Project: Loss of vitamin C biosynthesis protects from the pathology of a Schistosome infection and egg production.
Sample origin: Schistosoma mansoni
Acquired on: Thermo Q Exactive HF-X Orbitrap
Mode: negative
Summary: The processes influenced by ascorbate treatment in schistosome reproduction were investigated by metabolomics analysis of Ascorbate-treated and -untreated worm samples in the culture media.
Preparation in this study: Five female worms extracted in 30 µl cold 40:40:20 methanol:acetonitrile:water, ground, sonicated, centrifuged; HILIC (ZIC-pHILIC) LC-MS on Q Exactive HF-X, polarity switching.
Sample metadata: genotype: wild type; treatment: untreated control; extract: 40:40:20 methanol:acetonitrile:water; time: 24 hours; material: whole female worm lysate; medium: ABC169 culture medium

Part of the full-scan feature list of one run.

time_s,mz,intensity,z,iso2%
165,464.315,5.3e6,1,-
166,94.981,8.7e7,-,-
166,237.091,1.9e7,-,-
167,87.045,1.0e7,-,-
169,101.061,1.1e7,-,-
170,114.936,4.8e6,-,-
173,117.056,6.2e6,-,-
174,233.104,8.6e6,1,-
174,135.945,7.9e6,-,-
174,141.017,6.2e6,-,-
178,94.981,2.0e7,-,-
178,87.045,9.8e6,-,-
180,129.056,6.0e6,-,-
181,283.264,9.6e6,-,-
181,121.030,7.9e6,-,-
181,117.056,5.1e6,-,-
181,99.009,4.6e6,-,-
182,141.017,4.7e6,-,-
183,135.045,2.3e8,-,-
184,94.981,2.0e7,-,-
184,128.035,5.0e6,-,-
189,101.061,7.2e6,-,-
190,117.056,6.0e6,-,-
191,135.045,2.1e8,-,-
191,87.045,8.9e6,-,-
191,135.945,8.4e6,-,-
192,111.020,8.0e6,1,-
192,129.056,6.7e6,-,-
192,99.009,5.2e6,-,-
192,141.017,5.2e6,-,-
192,131.035,3.3e6,-,-
195,353.049,1.6e8,1,4
195,375.031,4.5e6,1,4
197,599.320,5.4e7,1,5
199,87.045,1.0e7,-,-
201,121.029,1.9e7,1,-
201,117.056,5.6e6,-,-
203,135.045,2.9e7,-,-
203,168.989,3.4e6,-,-
208,87.045,1.1e7,-,-
